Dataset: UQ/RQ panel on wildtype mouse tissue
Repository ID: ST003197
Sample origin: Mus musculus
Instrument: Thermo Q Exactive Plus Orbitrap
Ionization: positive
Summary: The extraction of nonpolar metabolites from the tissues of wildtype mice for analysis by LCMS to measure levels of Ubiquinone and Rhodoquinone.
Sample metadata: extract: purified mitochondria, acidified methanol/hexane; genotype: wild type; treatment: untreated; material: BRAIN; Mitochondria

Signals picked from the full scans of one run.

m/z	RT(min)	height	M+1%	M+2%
957.524	0.86	2.5e4	-	-
781.581	0.86	3.4e4	-	-
942.470	0.86	3.3e4	-	-
854.591	0.86	2.8e4	-	-
878.574	0.86	2.9e4	-	-
859.526	0.86	5.0e4	-	-
926.520	0.86	4.3e4	-	-
606.547	0.86	3.6e4	-	-
841.571	0.87	5.5e4	-	-
611.179	0.87	3.1e4	-	-
798.550	0.87	2.2e4	-	-
859.541	0.87	4.3e4	-	-
866.459	0.87	3.5e4	-	-
798.538	0.88	2.9e4	-	-
632.643	0.88	2.8e4	-	-
733.555	0.88	2.8e4	-	-
950.508	0.88	2.3e4	-	-
797.550	0.89	6.1e4	-	-
861.549	0.89	2.9e4	-	-
600.513	0.89	2.3e4	-	-
877.547	0.89	3.8e4	-	-
828.563	0.89	3.1e4	-	-
855.567	0.89	2.6e4	-	-
774.479	0.89	6.5e4	-	-
715.063	0.90	2.5e4	-	-
711.067	0.90	2.4e4	-	-
851.483	0.90	2.5e4	-	-
830.554	0.90	2.4e4	-	-
864.557	0.90	4.1e4	-	-
884.507	0.90	3.5e4	-	-
601.347	0.90	2.3e4	-	-
604.534	0.91	9.8e4	-	-
942.471	0.91	2.8e4	-	-
713.068	0.91	2.8e4	-	-
781.575	0.92	2.9e4	-	-
800.625	0.92	2.5e4	-	-
931.582	0.93	3.9e4	-	-
874.479	0.93	2.8e4	-	-
601.523	0.93	4.5e4	-	-
883.506	0.93	4.1e4	-	-
600.501	0.93	2.2e4	-	-
926.539	0.94	4.6e4	-	-
828.547	0.94	3.2e4	-	-
833.731	0.94	2.7e4	114	-
947.490	0.94	2.3e4	-	-
864.582	0.94	3.8e4	-	-
943.486	0.94	3.6e4	-	-
601.334	0.94	2.4e4	-	-
752.542	0.95	3.7e4	-	-
804.579	0.95	4.1e4	-	-
854.592	0.95	3.9e4	-	-
781.565	0.95	3.2e4	-	-
817.579	0.96	3.9e4	-	-
799.678	0.96	2.7e4	-	-
833.707	0.96	2.5e4	-	-
663.452	0.96	3.6e4	-	-
848.612	0.96	3.2e4	-	-
926.519	0.96	4.7e4	-	-
612.261	0.97	4.5e4	35	-
817.558	0.97	4.1e4	-	-
793.706	0.97	2.2e4	-	-
817.718	0.97	1.1e5	-	-
797.600	0.97	3.6e4	-	-
856.602	0.97	2.5e4	-	-
770.595	0.97	5.3e4	-	-
824.611	0.97	2.5e4	-	-
875.720	0.97	2.5e4	-	-
792.823	0.97	3.1e4	-	-
606.554	0.97	2.3e4	-	-
601.237	0.98	8.4e4	54	-
600.231	0.98	7.5e4	-	-
604.248	0.98	5.9e4	-	-
830.575	0.98	2.3e4	-	-
903.588	0.98	3.9e4	-	-
987.649	0.98	3.7e4	-	-
614.262	0.98	3.7e4	-	-
608.255	0.98	4.7e4	-	-
822.637	0.98	3.5e4	-	-
875.745	0.98	2.9e4	-	-
606.225	0.98	2.6e4	-	-
803.697	0.98	2.4e4	-	-
620.212	0.99	4.8e4	-	-
776.566	0.99	8.0e4	-	-
603.257	0.99	4.7e4	-	-
650.246	0.99	2.4e4	-	-
870.571	0.99	2.3e4	-	-
777.566	1.00	3.9e4	-	-
875.720	1.00	2.3e4	-	-
799.678	1.00	2.4e4	-	-
926.535	1.01	4.5e4	-	-
833.732	1.01	2.8e4	-	-
822.613	1.01	2.6e4	-	-
805.581	1.01	2.5e4	-	-
865.570	1.01	2.2e4	-	-
854.568	1.02	2.4e4	-	-
722.493	1.03	5.3e4	-	-
723.509	1.03	2.5e4	55	-
856.581	1.03	2.5e4	-	-
926.520	1.03	4.8e4	-	-
878.572	1.03	2.9e4	-	-
965.478	1.04	2.3e4	-	-
797.602	1.04	3.1e4	-	-
908.628	1.05	4.7e4	-	-
678.477	1.06	5.2e4	51	-
775.602	1.06	2.8e4	-	-
828.563	1.06	3.1e4	-	-
861.546	1.07	2.9e4	-	-
949.511	1.07	4.7e4	-	-
851.483	1.07	3.9e4	-	-
877.547	1.07	3.8e4	-	-
854.568	1.07	2.2e4	-	-
866.464	1.08	3.5e4	-	-
828.544	1.08	3.2e4	-	-
800.627	1.08	2.4e4	-	-
830.572	1.08	2.3e4	-	-
833.730	1.08	2.6e4	-	-
762.228	1.08	2.3e4	-	-
817.704	1.08	9.7e4	-	-
885.548	1.08	5.5e4	-	-
860.522	1.08	4.8e4	-	-
612.257	1.08	2.5e4	-	-
781.583	1.08	2.5e4	-	-
634.453	1.09	6.0e4	39	-
655.564	1.09	2.3e4	-	-
931.582	1.09	3.4e4	-	-
874.478	1.09	3.0e4	-	-
941.483	1.10	5.9e4	67	-
828.559	1.10	3.3e4	-	-
781.576	1.10	3.0e4	-	-
798.539	1.10	2.3e4	-	-
944.483	1.10	2.8e4	-	-
950.521	1.10	2.5e4	-	-
926.527	1.10	5.6e4	-	-
610.183	1.10	5.6e4	-	-
868.499	1.10	2.3e4	-	-
797.594	1.11	3.4e4	-	-
845.548	1.11	2.2e4	-	-
858.514	1.12	5.5e4	-	-
891.605	1.12	3.0e4	-	-
850.476	1.12	6.4e4	-	-
611.185	1.12	3.4e4	-	-
833.707	1.12	2.8e4	-	-
762.228	1.12	2.3e4	-	-
950.509	1.12	2.6e4	-	-
859.528	1.12	5.0e4	-	-
943.487	1.13	3.5e4	-	-
612.178	1.13	2.4e4	-	-
752.558	1.13	3.3e4	-	-
828.545	1.13	3.1e4	-	-
927.737	1.13	3.1e4	-	-
862.616	1.14	2.4e4	-	-
854.591	1.14	2.6e4	-	-
861.543	1.14	3.4e4	-	-
876.546	1.15	6.4e4	-	-
908.626	1.15	5.2e4	-	-
950.523	1.15	2.6e4	-	-
870.567	1.15	2.5e4	-	-
800.626	1.15	2.4e4	-	-
856.582	1.15	2.3e4	-	-
781.573	1.15	3.0e4	-	-
882.467	1.15	4.3e4	-	-
886.539	1.16	3.7e4	-	-
606.547	1.16	3.3e4	-	-
752.561	1.16	2.5e4	-	-
828.564	1.17	3.5e4	-	-
845.560	1.17	2.4e4	-	-
775.604	1.17	2.4e4	-	-
884.499	1.18	3.5e4	-	-
950.509	1.18	2.7e4	-	-
659.512	1.18	3.8e4	-	-
658.511	1.19	9.8e4	-	-
702.539	1.19	6.6e4	52	29
878.574	1.19	3.2e4	-	-
848.609	1.21	2.8e4	-	-
781.575	1.22	3.2e4	-	-
800.619	1.22	2.5e4	-	-
778.560	1.22	2.3e4	-	-
863.559	1.22	7.4e4	-	-
845.559	1.22	2.4e4	-	-
950.511	1.22	2.3e4	-	-
775.596	1.22	2.2e4	-	-
854.590	1.22	2.8e4	-	-
822.614	1.23	2.6e4	-	-
646.554	1.23	2.4e4	-	-
926.521	1.24	4.3e4	-	-
654.554	1.24	4.1e4	-	-
799.677	1.24	2.3e4	-	-
870.564	1.25	2.5e4	-	-
858.506	1.25	4.2e4	-	-
874.480	1.25	2.5e4	-	-
849.629	1.26	2.5e4	-	-
852.545	1.26	2.3e4	49	-
797.601	1.26	3.4e4	-	-
935.540	1.26	2.5e4	-	-
875.748	1.26	2.6e4	-	-
861.550	1.26	2.5e4	-	-
858.517	1.26	4.8e4	-	-
830.555	1.26	2.3e4	-	-
850.471	1.27	3.9e4	-	-
824.622	1.27	2.2e4	-	-
848.635	1.28	5.6e4	-	-
833.582	1.28	2.5e4	-	-
822.614	1.28	2.6e4	-	-
817.704	1.29	1.0e5	-	-
762.228	1.30	2.2e4	-	-
958.521	1.30	2.2e4	-	-
858.509	1.30	4.7e4	-	-
822.640	1.30	2.8e4	-	-
856.582	1.31	2.5e4	-	-
833.733	1.31	2.4e4	-	-
803.680	1.31	2.3e4	-	-
804.589	1.31	6.9e4	50	-
884.515	1.31	2.8e4	-	-
632.642	1.32	4.6e4	-	-
781.579	1.32	3.2e4	-	-
778.567	1.32	2.4e4	-	-
792.823	1.32	2.3e4	-	-
817.716	1.33	1.0e5	-	-
822.615	1.33	3.1e4	-	-
817.706	1.34	1.0e5	-	-
902.562	1.35	5.8e4	-	-
884.503	1.35	2.8e4	-	-
858.519	1.35	5.2e4	-	-
833.705	1.35	2.4e4	-	-
803.698	1.35	2.3e4	-	-
800.623	1.36	2.9e4	-	-
822.640	1.36	3.2e4	-	-
878.580	1.36	3.1e4	-	-
733.557	1.36	2.3e4	-	-
861.542	1.37	2.5e4	-	-
881.607	1.38	6.3e4	-	-
898.734	1.38	3.3e4	-	-
633.638	1.38	2.3e4	-	-
775.606	1.38	2.5e4	-	-
817.559	1.38	3.3e4	-	-
828.551	1.38	3.1e4	-	-
780.567	1.39	6.5e4	-	-
862.620	1.39	2.6e4	-	-
817.716	1.39	1.0e5	-	-
770.594	1.39	5.6e4	-	-
858.510	1.39	4.6e4	-	-
716.553	1.39	1.0e5	43	-
931.576	1.40	3.8e4	-	-
781.571	1.40	3.1e4	-	-
864.557	1.40	4.6e4	-	-
833.731	1.40	2.6e4	-	-
875.718	1.40	2.5e4	-	-
861.546	1.40	2.2e4	-	-
797.603	1.40	3.2e4	-	-
718.559	1.40	2.6e4	-	-
833.707	1.40	2.3e4	-	-
854.570	1.40	2.2e4	-	-
781.568	1.41	3.2e4	-	-
833.579	1.41	2.6e4	-	-
688.197	1.41	2.5e4	-	-
817.579	1.43	3.4e4	-	-
882.492	1.43	2.4e4	-	-
931.580	1.43	3.7e4	-	-
882.464	1.43	2.6e4	-	-
817.715	1.44	9.7e4	-	-
898.735	1.44	3.9e4	-	-
957.521	1.44	3.5e4	-	-
799.679	1.44	2.2e4	-	-
822.640	1.45	3.3e4	-	-
861.547	1.45	2.4e4	-	-
803.698	1.45	2.6e4	-	-
833.706	1.45	2.3e4	-	-
861.536	1.46	2.3e4	-	-
817.704	1.46	1.1e5	-	-
848.631	1.46	3.2e4	-	-
839.544	1.47	7.6e4	-	-
931.578	1.47	3.5e4	-	-
914.589	1.48	3.2e4	-	-
752.560	1.48	3.1e4	-	-
817.578	1.48	3.0e4	-	-
817.704	1.48	9.7e4	-	-
833.732	1.48	2.5e4	-	-
862.654	1.49	5.1e4	-	-
933.542	1.50	9.2e4	-	-
770.598	1.50	4.9e4	-	-
934.542	1.51	5.2e4	-	-
828.547	1.52	3.7e4	-	-
781.577	1.52	3.0e4	-	-
799.663	1.52	2.5e4	-	-
930.605	1.52	1.1e5	-	-
817.707	1.53	1.0e5	-	-
803.699	1.53	2.3e4	-	-
828.557	1.53	3.5e4	-	-
957.520	1.53	3.0e4	-	-
935.544	1.53	2.8e4	-	-
845.562	1.53	2.3e4	-	-
981.530	1.53	2.2e4	-	-
858.515	1.54	5.3e4	-	-
870.567	1.54	2.3e4	-	-
614.181	1.54	3.7e4	-	-
875.719	1.54	2.3e4	-	-
854.589	1.54	3.4e4	-	-
698.213	1.55	5.3e4	-	-
669.179	1.55	4.1e4	46	-
833.707	1.55	2.7e4	-	-
878.569	1.55	2.5e4	-	-
848.607	1.55	2.4e4	-	-
762.228	1.55	2.4e4	-	-
752.559	1.56	2.7e4	-	-
618.182	1.56	4.7e4	-	-
845.549	1.56	2.2e4	-	-
882.465	1.56	2.9e4	-	-
657.202	1.57	8.4e4	47	-
854.576	1.57	2.6e4	-	-
828.561	1.57	3.4e4	-	-
697.213	1.57	1.1e5	-	-
861.547	1.57	3.3e4	-	-
699.208	1.58	4.8e4	-	-
877.545	1.58	2.7e4	-	-
862.614	1.58	2.4e4	-	-
854.590	1.58	3.4e4	-	-
833.730	1.58	2.3e4	-	-
775.602	1.58	3.8e4	-	-
845.555	1.58	2.9e4	-	-
950.523	1.59	2.4e4	-	-
870.573	1.59	2.5e4	-	-
774.602	1.59	8.3e4	-	-
687.202	1.59	4.9e4	-	-
926.530	1.59	4.7e4	-	-
950.509	1.60	2.9e4	-	-
882.464	1.60	2.9e4	-	-
949.510	1.61	5.3e4	-	-
851.484	1.61	3.5e4	-	-
931.605	1.61	3.1e4	-	-
878.574	1.61	3.1e4	-	-
852.524	1.61	2.6e4	-	-
866.474	1.61	2.5e4	-	-
925.509	1.61	9.0e4	64	-
884.507	1.61	2.6e4	-	-
945.482	1.61	2.4e4	-	-
927.531	1.62	5.3e4	-	-
950.528	1.62	2.5e4	-	-
833.726	1.62	2.5e4	-	-
797.596	1.62	2.6e4	-	-
848.609	1.62	2.2e4	-	-
752.558	1.62	3.0e4	-	-
866.488	1.62	2.8e4	-	-
870.572	1.63	2.4e4	-	-
884.503	1.63	2.9e4	-	-
800.629	1.63	2.7e4	-	-
822.616	1.63	2.6e4	-	-
828.542	1.63	2.7e4	-	-
850.478	1.64	6.1e4	-	-
833.580	1.64	2.6e4	-	-
833.733	1.64	2.5e4	-	-
731.574	1.64	4.8e4	-	-
942.479	1.64	2.4e4	-	-
822.640	1.64	2.9e4	34	-
877.541	1.64	3.3e4	-	-
770.596	1.65	4.9e4	-	-
874.476	1.65	2.5e4	-	-
730.574	1.65	1.1e5	-	-
944.482	1.65	3.1e4	-	-
781.577	1.65	3.1e4	-	-
800.621	1.65	2.9e4	-	-
861.542	1.66	3.0e4	-	-
950.510	1.66	2.3e4	62	-
878.559	1.67	2.6e4	-	-
876.545	1.67	5.1e4	-	-
828.561	1.67	3.2e4	-	-
833.706	1.67	2.5e4	-	-
848.631	1.68	2.5e4	-	-
817.714	1.68	9.4e4	-	-
803.700	1.68	2.2e4	-	-
903.588	1.69	3.7e4	-	-
874.483	1.69	2.4e4	-	-
931.580	1.70	3.6e4	-	-
878.581	1.70	2.9e4	-	-
632.647	1.70	2.4e4	-	-
848.609	1.70	2.4e4	-	-
851.485	1.70	2.8e4	-	-
749.519	1.70	2.5e4	-	-
866.462	1.70	2.3e4	-	-
834.236	1.70	3.2e4	-	-
913.578	1.71	6.9e4	-	-
822.615	1.71	2.8e4	-	-
830.554	1.71	2.3e4	50	-
882.601	1.72	2.3e4	-	-
686.540	1.72	8.0e4	44	-
926.518	1.72	3.8e4	-	-
748.597	1.73	5.0e4	-	-
864.555	1.73	3.7e4	-	-
875.746	1.73	2.3e4	-	-
800.628	1.74	2.6e4	-	-
833.706	1.74	2.3e4	-	-
797.600	1.74	2.9e4	-	-
775.600	1.74	2.7e4	-	-
822.641	1.75	3.3e4	-	-
884.499	1.75	2.7e4	-	-
833.731	1.75	2.6e4	-	-
748.612	1.75	5.2e4	-	-
875.719	1.76	2.2e4	-	-
882.458	1.76	2.3e4	-	-
927.544	1.77	3.3e4	-	-
854.588	1.77	3.1e4	-	-
